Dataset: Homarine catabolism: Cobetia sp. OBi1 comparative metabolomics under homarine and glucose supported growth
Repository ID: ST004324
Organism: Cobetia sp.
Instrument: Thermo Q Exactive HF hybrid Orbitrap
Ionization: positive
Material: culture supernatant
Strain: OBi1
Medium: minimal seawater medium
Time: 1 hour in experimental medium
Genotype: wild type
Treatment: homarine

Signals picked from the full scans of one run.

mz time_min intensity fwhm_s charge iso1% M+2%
189.066 8.33 3.3e4 12 - - -
251.985 8.33 2.3e4 26 - - -
302.306 8.33 2.2e4 7 - - -
231.077 8.33 2.1e4 28 - - -
212.212 8.33 2.0e4 21 - - -
125.131 8.34 1.9e5 14 - - -
106.053 8.34 4.7e4 53 - - -
184.031 8.34 2.6e4 10 - - -
141.007 8.34 2.4e4 10 - - -
243.155 8.34 2.2e4 8 - - -
189.124 8.34 2.2e4 8 - - -
259.039 8.34 2.2e4 10 - - -
124.100 8.36 1.9e5 10 - - -
258.118 8.36 1.3e5 18 - - -
156.052 8.36 1.2e5 16 - - -
152.057 8.36 1.0e5 14 - - -
117.114 8.36 8.0e4 16 - - -
105.045 8.36 7.3e4 7 - - -
218.063 8.36 6.7e4 14 - - -
79.125 8.36 6.3e4 13 - - -
125.108 8.36 5.9e4 54 - - -
178.040 8.36 4.2e4 17 - - -
376.118 8.36 3.4e4 13 - - -
246.243 8.36 3.0e4 7 - - -
204.114 8.36 2.9e4 14 - - -
173.129 8.36 2.8e4 74 - - -
171.077 8.36 2.3e4 15 - - -
536.166 8.36 1.9e4 11 - - -
331.083 8.38 1.6e5 12 - - -
415.136 8.38 1.4e5 15 - - -
69.046 8.38 1.1e5 10 - - -
97.040 8.38 9.4e4 21 - - -
120.056 8.38 7.7e4 8 - - -
182.033 8.38 6.3e4 15 - - -
228.144 8.38 5.4e4 10 - - -
275.278 8.38 3.1e4 9 - - -
148.112 8.38 3.0e4 57 - - -
134.072 8.38 2.8e4 51 - - -
164.137 8.38 2.6e4 97 - - -
244.264 8.38 2.2e4 13 - - -
220.170 8.38 2.2e4 18 - - -
176.039 8.38 2.2e4 14 - - -
148.040 8.38 2.2e4 9 - - -
85.040 8.38 2.0e4 12 - - -
60.058 8.39 1.2e5 8 - - -
96.056 8.39 1.1e5 11 - - -
259.148 8.39 1.0e5 42 - - -
84.056 8.39 6.1e4 8 - - -
86.097 8.39 5.9e4 9 - - -
109.077 8.39 5.4e4 80 - - -
107.061 8.39 5.2e4 15 - - -
309.101 8.39 5.0e4 11 - - -
80.949 8.39 5.0e4 15 - - -
159.023 8.39 4.7e4 7 - - -
117.103 8.39 3.0e4 77 - - -
120.081 8.39 2.9e4 7 - - -
122.060 8.39 2.9e4 76 - - -
126.092 8.39 2.1e4 14 - - -
138.028 8.41 1.2e5 17 - - -
85.077 8.41 1.0e5 128 - - -
113.033 8.41 5.3e4 13 - - -
123.056 8.41 5.3e4 15 - - -
142.123 8.41 3.8e4 114 - - -
81.135 8.41 3.5e4 14 - - -
227.382 8.41 2.7e4 50 - - -
339.182 8.41 2.6e4 25 - - -
106.066 8.41 2.2e4 9 - - -
113.046 8.42 5.4e4 21 - - -
126.067 8.42 5.2e4 66 - - -
393.153 8.42 4.4e4 22 - - -
216.107 8.42 4.0e4 21 - - -
109.102 8.42 2.8e4 110 - - -
437.044 8.42 2.6e4 25 - - -
167.093 8.42 2.5e4 28 - - -
199.054 8.42 2.3e4 29 - - -
195.009 8.42 2.2e4 12 - - -
127.073 8.44 1.1e5 42 - - -
213.108 8.44 5.2e4 12 - - -
153.091 8.44 5.2e4 16 - - -
185.076 8.44 3.2e4 18 - - -
680.481 8.44 2.5e4 34 - - -
460.270 8.44 2.2e4 33 - - -
152.071 8.44 2.0e4 4 - - -
95.063 8.44 1.9e4 37 - - -
236.150 8.46 1.3e5 18 - - -
123.081 8.46 2.7e4 37 - - -
147.055 8.46 2.2e4 29 - - -
198.124 8.46 2.1e4 5 - - -
212.075 8.47 8.9e4 40 - - -
312.196 8.47 3.5e4 33 - - -
319.035 8.47 2.8e4 21 - - -
147.077 8.47 2.1e4 14 - - -
68.050 8.49 2.0e4 8 - - -
94.046 8.50 1.8e5 19 - - -
144.139 8.50 5.2e4 19 - - -
246.243 8.50 2.9e4 27 - - -
77.039 8.50 2.8e4 86 - - -
256.105 8.50 2.3e4 82 - - -
237.153 8.50 2.1e4 13 - - -
60.045 8.52 2.2e5 19 - - -
60.058 8.52 1.2e5 5 - - -
217.108 8.52 3.2e4 28 - - -
127.062 8.52 2.5e4 70 - - -
111.040 8.52 2.0e4 5 - - -
210.077 8.53 9.6e4 26 - - -
216.095 8.53 4.0e4 13 - - -
101.080 8.53 2.1e4 21 - - -
263.092 8.53 2.1e4 9 - - -
196.081 8.53 2.0e4 30 - - -
136.062 8.55 3.6e4 41 - - -
121.032 8.55 3.6e4 15 - - -
202.108 8.55 2.5e4 18 - - -
147.113 8.55 2.1e4 13 - - -
145.061 8.56 1.3e5 10 - - -
361.184 8.56 3.7e4 19 - - -
276.128 8.56 3.1e4 22 - - -
247.166 8.56 2.3e4 14 - - -
198.124 8.56 2.1e4 8 - - -
196.061 8.58 3.6e4 20 - - -
172.097 8.58 2.2e4 9 - - -
111.081 8.58 2.1e4 15 - - -
230.093 8.58 1.9e4 8 - - -
198.077 8.59 2.1e5 15 - - -
102.092 8.59 1.9e5 34 - - -
60.058 8.59 1.4e5 7 - - -
159.031 8.59 2.7e4 45 - - -
536.166 8.59 2.2e4 5 - - -
148.097 8.61 1.1e5 24 - - -
159.149 8.61 2.9e4 31 - - -
140.127 8.61 2.9e4 95 - - -
108.045 8.61 2.6e4 34 - - -
188.128 8.61 2.1e4 18 - - -
71.050 8.61 2.1e4 20 - - -
60.045 8.63 2.0e5 16 - - -
129.066 8.63 5.8e4 18 - - -
136.022 8.63 5.7e4 100 - - -
187.087 8.63 2.6e4 33 - - -
112.100 8.63 2.4e4 11 - - -
157.061 8.63 2.3e4 8 - - -
135.056 8.63 2.1e4 14 - - -
227.212 8.63 2.1e4 33 - - -
137.071 8.63 2.1e4 19 - - -
166.087 8.63 1.9e4 19 - - -
124.076 8.64 3.0e4 62 - - -
199.080 8.64 2.5e4 12 - - -
318.301 8.64 2.4e4 10 - - -
333.169 8.64 2.4e4 10 - - -
388.212 8.64 1.9e4 11 - - -
159.077 8.66 2.9e4 23 - - -
472.162 8.66 2.5e4 24 - - -
114.055 8.66 2.5e4 20 - - -
123.085 8.67 1.5e5 19 - - -
232.155 8.67 4.4e4 12 - - -
200.059 8.67 3.8e4 10 - - -
474.894 8.67 2.4e4 13 - - -
396.917 8.67 2.3e4 22 - - -
140.107 8.67 2.3e4 14 - - -
139.062 8.67 2.1e4 22 - - -
123.081 8.67 2.0e4 12 - - -
61.049 8.69 2.4e4 18 - - -
133.064 8.69 2.3e4 29 - - -
132.077 8.69 2.2e4 20 - - -
60.058 8.70 1.2e5 6 - - -
105.045 8.70 5.2e4 5 - - -
72.045 8.70 2.6e4 42 - - -
174.113 8.70 2.1e4 23 - - -
94.046 8.72 2.0e5 12 - - -
100.113 8.72 1.7e5 96 - - -
189.950 8.72 8.4e4 11 - - -
191.948 8.72 8.4e4 12 - - -
146.081 8.72 7.2e4 16 - - -
146.001 8.72 4.7e4 12 - - -
84.082 8.72 4.7e4 16 - - -
299.155 8.72 2.5e4 36 - - -
179.064 8.72 2.3e4 25 - - -
147.113 8.72 2.2e4 9 - - -
106.087 8.73 1.9e5 25 - - -
168.066 8.73 5.5e4 14 - - -
132.066 8.73 2.9e4 31 - - -
340.268 8.73 2.5e4 64 - - -
142.004 8.73 2.3e4 15 - - -
301.069 8.73 2.3e4 17 - - -
294.952 8.73 2.2e4 26 - - -
247.166 8.73 2.0e4 8 - - -
120.066 8.73 1.9e4 11 - - -
115.051 8.75 4.2e4 21 - - -
229.073 8.75 2.8e4 94 - - -
182.082 8.76 6.4e4 14 - - -
277.083 8.76 2.6e4 21 - - -
313.997 8.76 2.6e4 20 - - -
126.078 8.76 2.6e4 23 - - -
475.298 8.76 2.5e4 7 - - -
81.054 8.76 2.5e4 40 - - -
145.986 8.76 2.2e4 6 - - -
260.150 8.76 2.2e4 20 - - -
114.559 8.76 2.0e4 6 - - -
129.077 8.76 2.0e4 25 - - -
91.055 8.78 7.1e4 130 - - -
133.061 8.78 5.9e4 12 - - -
318.080 8.78 2.8e4 32 - - -
